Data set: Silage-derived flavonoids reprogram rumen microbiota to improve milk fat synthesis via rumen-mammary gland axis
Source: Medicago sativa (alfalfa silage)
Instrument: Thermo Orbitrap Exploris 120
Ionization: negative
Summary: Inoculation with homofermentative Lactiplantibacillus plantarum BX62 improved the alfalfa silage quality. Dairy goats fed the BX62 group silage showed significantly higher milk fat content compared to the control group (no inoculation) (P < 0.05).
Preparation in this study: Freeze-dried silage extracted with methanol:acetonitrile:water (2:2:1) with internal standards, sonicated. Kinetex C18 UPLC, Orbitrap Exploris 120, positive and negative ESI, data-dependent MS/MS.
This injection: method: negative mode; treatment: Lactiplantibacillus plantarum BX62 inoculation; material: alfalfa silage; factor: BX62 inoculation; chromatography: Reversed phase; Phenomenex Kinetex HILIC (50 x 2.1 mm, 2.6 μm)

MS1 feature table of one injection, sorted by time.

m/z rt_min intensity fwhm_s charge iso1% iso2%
89.0240 0.08 3.7e7 4 - - -
89.0240 0.19 3.5e7 6 - - -
346.0099 0.32 2.1e7 2 1 32 28
303.9997 0.32 9.2e6 2 1 29 25
201.0245 0.33 1.5e8 2 1 14 14
485.0467 0.33 4.5e7 2 1 52 50
585.0476 0.33 2.2e7 2 - - -
359.0129 0.33 1.7e7 2 1 21 12
443.0362 0.33 1.7e7 2 1 48 48
217.0020 0.33 1.7e7 2 1 7 -
587.0462 0.33 1.7e7 2 1 47 23
586.0489 0.33 1.6e7 2 - - -
501.0242 0.33 1.3e7 2 1 37 30
627.0576 0.33 9.5e6 2 - - -
343.0353 0.34 2.0e8 2 1 37 29
301.0251 0.34 1.0e8 2 1 32 27
178.9498 0.34 1.0e7 2 - - -
320.9610 0.34 8.6e6 2 - - -
96.9596 0.34 6.6e7 2 - - -
318.9913 0.34 2.4e7 3 1 34 61
276.9808 0.34 1.5e7 3 1 29 59
214.0198 0.34 1.2e7 2 1 13 -
132.0296 0.35 7.8e7 2 1 4 1
317.0535 0.35 4.9e7 2 1 10 -
267.0710 0.35 4.2e7 2 1 11 2
193.0345 0.35 3.1e7 2 1 6 -
176.9802 0.35 1.1e7 2 - - -
165.0397 0.36 2.3e7 2 1 6 -
135.0292 0.36 2.1e7 5 1 4 -
215.0319 0.36 1.8e7 1 1 18 33
195.0501 0.36 1.6e7 2 1 6 -
89.0240 0.36 1.3e8 1 - - -
337.0530 0.36 2.8e7 2 1 11 5
149.0447 0.37 4.3e8 4 1 5 1
156.9901 0.37 9.7e6 2 - - -
229.0474 0.38 5.1e7 2 1 11 32
131.0456 0.38 3.2e7 3 1 5 -
277.0318 0.38 3.1e7 2 1 9 7
74.0244 0.38 1.1e7 3 - - -
253.0917 0.38 1.4e8 2 1 10 2
193.0708 0.38 7.7e7 2 1 8 1
118.0504 0.38 5.5e7 3 1 4 -
88.0401 0.38 4.4e7 3 1 3 -
102.0556 0.38 3.9e7 2 1 5 -
217.0109 0.38 2.1e7 3 1 6 7
282.1182 0.38 1.7e7 2 1 11 -
296.1337 0.38 1.2e7 2 1 12 -
246.0374 0.38 1.2e7 2 1 8 7
114.0555 0.39 8.2e7 2 1 6 -
308.1337 0.39 2.5e7 2 1 11 -
179.0552 0.39 2.3e7 8 1 8 -
128.0347 0.39 2.2e7 1 - - -
209.0657 0.39 2.0e7 6 1 9 2
283.1021 0.39 1.1e8 3 1 11 -
116.0711 0.39 6.6e7 2 1 5 -
321.0811 0.39 2.4e7 3 1 14 4
310.1492 0.39 1.7e7 2 1 11 -
241.0917 0.39 1.5e7 3 1 9 4
269.0865 0.40 1.5e7 3 1 10 -
299.0969 0.40 8.9e6 3 1 11 -
128.0347 0.41 6.3e7 1 1 6 -
103.0032 0.41 5.5e7 3 - - -
237.0604 0.41 3.2e7 2 1 9 2
291.0558 0.41 1.5e7 2 1 15 12
307.0826 0.41 9.5e7 3 1 10 2
247.0618 0.41 3.5e7 3 1 8 -
307.0333 0.41 2.6e7 2 1 10 -
306.0864 0.41 2.6e7 3 - - -
111.0195 0.41 2.5e7 3 1 5 -
160.0607 0.41 9.9e6 3 1 8 -
134.0465 0.41 8.3e6 3 - - -
89.0239 0.43 2.2e9 3 1 3 1
187.0410 0.43 4.0e7 2 1 7 -
151.0253 0.43 1.8e7 1 - - -
186.0446 0.43 9.3e6 2 1 6 29
221.0655 0.43 9.1e6 3 1 10 -
174.0763 0.43 8.6e6 3 1 9 -
118.0220 0.43 2.7e7 1 - - -
133.0500 0.43 9.2e6 5 1 5 -
103.0032 0.44 7.8e7 2 - - -
130.0867 0.44 5.0e7 2 - - -
99.0082 0.44 1.6e7 1 - - -
191.0551 0.44 2.2e7 3 1 7 -
147.0292 0.44 1.1e7 3 1 6 -
306.1180 0.45 2.2e7 3 1 16 -
175.0239 0.45 9.2e6 3 1 7 -
117.0186 0.46 1.9e9 2 1 5 1
161.0447 0.46 1.0e8 3 1 7 1
103.0032 0.46 8.2e7 8 - - -
273.0004 0.46 9.6e6 3 1 10 7
73.0291 0.46 1.3e8 2 1 3 -
99.0083 0.46 3.6e7 3 1 4 -
225.0870 0.46 2.7e7 3 1 9 -
103.0395 0.46 2.2e7 1 - - -
90.0273 0.47 3.9e7 3 - - -
103.0396 0.48 4.1e7 2 1 4 -
285.1079 0.48 1.1e7 3 1 13 -
118.0221 0.49 4.0e7 5 - - -
213.1234 0.49 3.0e7 3 1 11 -
89.0239 0.49 1.1e9 4 - - -
132.0296 0.49 3.1e7 5 - - -
130.0867 0.50 8.7e7 10 1 7 -
134.0466 0.51 1.1e7 4 1 6 -
131.0343 0.51 1.5e7 5 1 5 -
114.0555 0.53 1.4e7 3 - - -
116.0712 0.53 2.2e7 20 - - -
99.0083 0.53 1.0e7 7 - - -
89.0240 0.55 7.5e8 5 - - -
73.0292 0.55 3.5e7 5 - - -
340.1021 0.55 1.4e7 4 1 15 -
88.0401 0.56 1.2e7 28 - - -
102.0556 0.56 8.6e6 29 - - -
114.0555 0.57 1.4e7 30 - - -
125.0351 0.62 1.7e7 2 1 6 3
164.0708 0.62 3.5e8 2 1 10 -
213.1234 0.62 1.1e8 2 1 11 1
218.1023 0.62 4.9e7 3 1 10 1
225.0870 0.62 3.9e7 2 1 12 2
285.1079 0.62 1.1e7 2 1 14 -
329.1492 0.62 8.7e6 2 1 21 -
182.0450 0.62 8.4e6 2 1 8 -
310.1758 0.63 8.4e6 3 1 16 -
131.0344 0.64 1.8e7 4 1 5 -
161.0812 0.64 1.5e7 4 1 7 -
89.0240 0.67 4.0e8 4 - - -
227.1027 0.68 3.5e7 4 1 11 9
340.1022 0.68 1.2e7 4 1 16 3
365.0166 0.70 4.4e7 7 1 14 3
182.0047 0.70 1.1e7 6 2 14 -
99.0083 0.77 2.3e7 6 1 5 -
117.0551 0.78 3.2e7 12 1 5 -
89.0240 0.80 2.5e8 6 - - -
190.0534 0.80 1.4e7 5 - - -
181.0498 0.83 4.9e7 5 1 10 1
103.0032 0.83 1.1e7 15 - - -
153.0186 0.85 9.1e7 5 1 7 1
216.0867 0.87 2.5e7 8 1 9 1
89.0241 0.87 2.2e8 2 1 3 -
96.9596 0.87 1.3e7 31 - - -
417.1019 0.88 4.0e7 5 1 20 4
227.1390 0.94 3.2e7 28 1 12 1
89.0240 0.97 2.0e8 6 - - -
203.0815 1.01 2.3e8 14 1 12 1
407.1706 1.01 3.5e7 11 1 24 -
429.1525 1.01 1.4e7 12 1 26 3
89.0240 1.02 1.9e8 3 - - -
96.9597 1.02 1.2e7 64 - - -
153.0186 1.04 4.7e7 10 - - -
89.0240 1.05 1.8e8 7 - - -
153.0186 1.12 4.9e7 2 - - -
89.0240 1.17 1.5e8 5 - - -
153.0186 1.17 5.4e7 3 - - -
327.0707 1.19 4.2e7 10 1 16 3
89.0240 1.41 1.1e8 8 - - -
89.0240 1.51 1.0e8 7 - - -
89.0240 1.63 9.6e7 9 - - -
109.0290 1.76 1.5e7 9 - - -
89.0240 1.76 8.7e7 7 - - -
89.0240 1.92 8.2e7 7 - - -
89.0240 2.07 7.9e7 7 - - -
220.1003 2.25 1.8e7 12 1 9 4
188.0920 2.26 1.0e7 12 1 9 -
89.0241 2.29 7.3e7 2 - - -
145.0500 2.34 1.6e7 2 - - -
99.0083 2.37 3.5e7 5 1 4 1
145.0500 2.37 2.1e7 2 1 6 -
137.0238 2.41 2.8e7 2 - - -
89.0240 2.41 7.9e7 5 - - -
89.0240 2.43 8.2e7 6 - - -
215.0816 2.43 3.0e7 13 1 13 -
137.0238 2.44 7.2e7 2 - - -
261.0868 2.47 1.1e7 10 1 15 -
137.0238 2.47 7.9e7 3 1 8 -
179.0341 2.49 8.7e7 4 1 10 -
131.0707 2.50 7.0e7 2 - - -
165.0549 2.52 1.3e7 4 1 11 -
253.0342 2.52 1.9e8 8 1 12 2
89.0240 2.52 7.8e7 2 - - -
563.1596 2.52 1.1e7 3 1 26 7
566.1466 2.53 9.8e6 3 2 47 -
130.9980 2.53 8.4e6 8 - - -
181.0497 2.54 1.2e8 4 1 10 1
135.0445 2.54 8.9e6 5 1 7 -
250.0710 2.55 5.0e7 7 1 13 1
259.0711 2.56 9.5e7 9 1 14 1
353.0861 2.56 1.3e7 4 1 20 3
289.1181 2.57 1.6e7 4 1 16 -
597.2742 2.57 1.3e7 3 1 28 7
223.0238 2.57 1.0e7 4 1 13 -
241.1183 2.60 5.8e7 8 1 12 11
595.1646 2.61 9.3e6 4 1 27 8
131.0707 2.62 2.0e8 8 1 6 -
299.1486 2.62 1.0e7 4 1 16 -
172.0971 2.63 2.6e7 6 1 9 -
371.0967 2.63 1.1e7 4 1 16 4
167.0342 2.64 5.6e7 4 1 9 1
177.0185 2.64 5.0e7 4 1 11 1
358.1754 2.64 8.5e6 3 1 21 -
257.1382 2.65 1.3e7 5 1 13 -
236.0553 2.66 7.3e7 26 1 12 1
202.1076 2.66 4.2e7 9 1 10 -
197.0446 2.66 2.3e7 4 1 10 -
429.1418 2.66 1.6e7 3 1 16 -
137.0237 2.66 1.2e7 6 1 8 -
327.0708 2.67 6.6e7 5 1 15 3
281.0654 2.67 1.1e7 9 1 15 -
651.3206 2.67 1.1e7 3 1 37 10
555.2193 2.68 1.8e7 4 1 24 33
756.3054 2.68 1.1e7 3 1 38 11
579.2635 2.69 4.5e7 3 1 29 7
351.1280 2.69 1.7e7 5 1 15 4
519.2426 2.69 1.1e7 5 1 28 -
287.0660 2.69 4.8e7 5 1 16 2
255.1226 2.69 2.0e7 6 1 15 -
770.3210 2.69 1.5e7 4 1 41 15
89.0240 2.71 7.9e7 9 - - -
164.0709 2.71 2.3e7 13 - - -
179.0341 2.71 1.6e7 4 1 11 -
192.0657 2.71 1.0e7 8 - - -
487.1338 2.71 8.9e6 8 1 24 6
206.0812 2.73 3.1e8 6 1 12 1
445.2060 2.73 3.5e7 3 1 22 4
501.1494 2.73 3.4e7 4 1 27 5
636.2637 2.73 1.4e7 3 1 38 10
421.1617 2.73 1.1e7 3 1 14 30
481.1809 2.73 1.9e7 5 1 22 5
593.1489 2.73 1.8e7 3 1 32 7
303.1799 2.74 4.0e7 3 1 16 2
172.0971 2.74 3.1e7 4 1 9 -
89.0240 2.74 8.1e7 6 - - -
267.0862 2.74 1.3e7 4 1 14 -
230.1023 2.75 7.5e7 9 1 11 -
212.0918 2.75 4.6e7 6 1 11 1
420.1792 2.76 6.2e7 5 1 20 3
121.0289 2.76 1.5e7 4 - - -
517.1542 2.76 3.2e7 4 1 24 5
281.1383 2.76 1.7e7 3 1 16 -
197.0810 2.76 1.5e7 4 1 10 -
223.0238 2.76 8.4e6 5 1 14 -
275.1025 2.77 3.1e7 5 1 15 2
147.0444 2.77 1.3e7 2 - - -
529.1906 2.78 1.6e7 5 1 27 5
301.1180 2.78 8.4e6 3 1 19 -
473.1281 2.79 8.6e6 3 1 23 5
165.0548 2.79 5.0e8 7 1 10 -
239.0913 2.79 4.1e7 3 1 14 1
147.0444 2.79 1.5e7 3 1 11 -
331.1173 2.79 8.8e6 3 1 20 -
121.0289 2.80 5.5e7 3 - - -
679.2593 2.80 2.4e7 3 1 35 9
225.1122 2.81 4.5e7 5 1 13 1
563.1384 2.81 2.3e7 3 1 28 7
639.1905 2.81 2.8e7 6 1 31 8
236.0917 2.81 2.1e7 5 1 13 -
371.0965 2.82 7.6e7 4 1 17 3
252.0502 2.82 9.1e6 5 1 14 -
443.1178 2.83 1.2e7 5 1 20 4
237.0393 2.84 2.0e8 5 1 12 1
121.0289 2.84 9.1e7 4 1 7 -
494.0864 2.84 1.2e7 4 2 45 -
228.0866 2.85 1.1e7 4 1 11 -
447.0913 2.85 1.9e7 3 1 24 5
202.1075 2.86 2.5e8 4 1 10 1
215.0914 2.86 1.1e8 6 1 10 1
264.0865 2.86 5.7e7 5 1 14 2
305.0686 2.86 5.1e7 6 1 12 4
246.0760 2.86 2.3e7 5 1 13 -
348.1469 2.86 9.6e6 4 1 18 -
201.1123 2.86 9.3e6 4 1 17 -
225.0757 2.87 1.4e8 3 1 13 1
197.0809 2.87 1.6e7 5 1 12 -
135.0445 2.88 9.1e7 1 - - -
349.0579 2.88 5.2e8 4 1 15 4
137.0236 2.88 3.4e8 1 - - -
157.0862 2.89 2.5e7 3 1 8 -
93.0341 2.89 2.2e7 1 - - -
314.1132 2.89 1.1e7 4 1 16 -
533.1279 2.89 1.4e7 3 1 29 5
136.0479 2.89 1.1e7 2 1 11 -
195.0652 2.90 6.1e8 3 1 11 1
391.1381 2.90 1.8e7 3 1 22 3
375.1429 2.90 1.2e7 4 1 25 -
571.2162 2.90 9.4e6 3 1 38 9
385.1149 2.91 3.7e7 5 1 16 -
585.1956 2.91 8.9e6 3 1 36 -
283.1537 2.92 1.1e7 4 1 18 -
389.1223 2.93 5.9e7 4 1 21 -
297.0365 2.93 1.3e7 4 1 15 -
137.0236 2.94 1.8e9 6 1 8 1
93.0341 2.94 6.3e7 3 1 6 -
223.0601 2.94 2.3e7 3 1 11 -
667.1848 2.95 1.1e7 5 1 41 -
516.0993 2.95 1.2e8 4 2 50 -
387.0914 2.95 2.9e7 4 1 17 4
397.1861 2.95 2.3e7 3 1 21 3
1033.2055 2.95 1.1e7 3 1 53 16
687.2756 2.95 8.3e6 3 1 42 10
236.0916 2.97 2.4e8 4 1 13 1
217.1070 2.97 2.3e7 3 1 11 -
306.1002 2.97 1.1e7 7 - - -
473.1909 2.97 8.4e6 3 1 26 -
526.1809 2.98 3.0e7 4 1 29 6
596.1900 2.98 1.1e7 5 1 29 10
579.1708 2.99 8.1e7 4 1 31 7
279.1224 2.99 3.9e7 3 1 18 2
163.0392 2.99 1.2e7 5 1 12 -
245.0919 2.99 4.2e8 6 1 14 1
197.0810 2.99 4.1e7 4 1 10 2
262.1105 2.99 3.8e7 8 1 12 5
203.0816 2.99 3.7e7 6 1 12 -
289.0816 2.99 2.7e7 6 1 18 -
247.1538 3.00 8.8e7 3 1 14 1
565.1554 3.00 1.1e7 5 1 27 8
1003.1954 3.00 1.1e7 5 1 48 -
537.2431 3.00 8.9e6 3 1 34 -
502.0972 3.00 1.6e7 7 1 8 -
973.1849 3.00 1.3e7 3 1 40 16
405.1746 3.00 9.8e6 4 1 25 -
204.0656 3.01 4.3e7 3 1 12 -
275.0661 3.01 3.9e7 9 1 14 -
405.1536 3.01 1.1e7 3 1 25 -
193.0497 3.02 4.0e7 3 1 12 -
221.0842 3.02 9.3e6 4 1 10 -
623.1230 3.02 2.3e7 3 1 29 7
173.0810 3.02 1.5e7 3 1 8 -
491.1749 3.03 1.3e7 4 1 22 -
153.0185 3.05 7.5e8 7 1 8 1
285.1694 3.05 1.5e7 4 1 16 -
261.1331 3.05 1.2e7 4 1 12 -
789.2215 3.06 8.1e7 4 1 39 11
301.0340 3.06 2.4e7 3 1 15 -
259.1539 3.06 1.7e7 4 1 14 -
433.1695 3.06 1.2e7 4 1 20 -
329.0265 3.06 1.1e7 5 1 16 -
421.0758 3.06 1.0e7 5 2 41 -
159.1018 3.06 1.0e7 3 1 10 -
623.1591 3.06 4.3e7 3 1 32 8
515.1174 3.07 1.5e7 9 1 23 5
513.1959 3.07 9.5e6 3 1 23 7
345.1075 3.07 8.8e6 4 1 20 -
101.0603 3.08 9.3e6 3 - - -
239.1278 3.08 5.4e7 4 1 14 1
203.1279 3.08 2.1e7 3 1 10 -
315.1798 3.08 1.4e7 4 1 18 -
275.1024 3.08 9.5e6 3 1 15 -
443.0888 3.09 7.1e7 4 2 43 -
887.1851 3.09 4.5e7 4 1 43 14
555.2215 3.09 1.4e7 4 1 33 9
406.0705 3.09 1.1e7 4 2 41 -
481.0757 3.10 1.2e7 3 1 27 -
387.1641 3.10 9.1e6 4 1 18 19
357.1326 3.11 2.1e7 3 1 24 -
325.0914 3.11 3.3e7 4 1 16 3
217.1071 3.12 3.7e7 3 1 10 -
593.1489 3.12 1.1e7 5 1 30 -
505.0966 3.13 2.0e8 3 1 25 5
516.0993 3.13 1.6e8 4 2 53 -
471.0837 3.13 5.1e7 4 2 46 -
491.1750 3.13 2.1e7 4 1 23 7
361.1641 3.13 1.8e7 2 1 25 3
319.2111 3.13 1.2e7 6 1 20 -
607.1281 3.13 1.1e7 3 1 31 9
409.0428 3.13 9.5e6 4 1 17 -
333.0601 3.13 8.3e6 3 1 19 -
621.1800 3.13 8.3e6 3 1 36 -
329.1380 3.14 1.6e7 4 1 20 -
359.1483 3.14 1.4e7 3 1 23 -
1033.2058 3.14 1.3e7 4 1 55 16
1011.2004 3.14 1.1e7 2 1 60 22
271.1539 3.14 3.3e7 9 1 15 2
499.1439 3.15 1.1e7 4 1 23 -
229.1434 3.16 6.0e7 2 1 13 -
361.2214 3.16 5.3e7 6 1 19 2
317.1128 3.16 1.6e7 3 1 17 -
551.1384 3.16 1.6e7 3 1 26 7
261.1331 3.16 1.1e7 4 1 13 -
526.1202 3.16 9.1e6 5 2 54 -
428.0835 3.16 8.9e7 5 2 44 -
513.1956 3.16 6.8e7 3 1 25 5
857.1746 3.16 6.0e7 5 1 43 14
1003.1954 3.16 1.8e7 4 1 56 16
292.1211 3.16 1.3e7 3 1 13 -
501.0942 3.17 2.0e8 5 2 50 -
583.2164 3.18 2.3e7 3 1 35 -
447.0914 3.18 3.0e7 3 1 22 5
217.1435 3.18 1.6e7 3 1 10 -
283.0844 3.18 1.4e7 7 1 11 -
317.0653 3.18 1.1e7 3 1 19 -
585.2319 3.18 9.5e6 3 1 34 -
185.0810 3.19 1.9e7 3 1 10 -
563.1384 3.19 1.3e7 3 1 28 -
287.1486 3.20 3.2e8 3 1 16 2
403.1591 3.20 1.8e7 3 1 19 -
486.0890 3.21 1.4e8 7 2 49 -
281.1382 3.21 1.5e7 5 1 19 -
632.2841 3.21 1.5e7 3 2 67 -
973.1850 3.21 1.3e7 8 1 51 -
736.3311 3.21 8.5e6 3 2 81 -
334.1679 3.21 2.1e7 3 1 16 5
359.2058 3.21 1.2e7 16 - - -
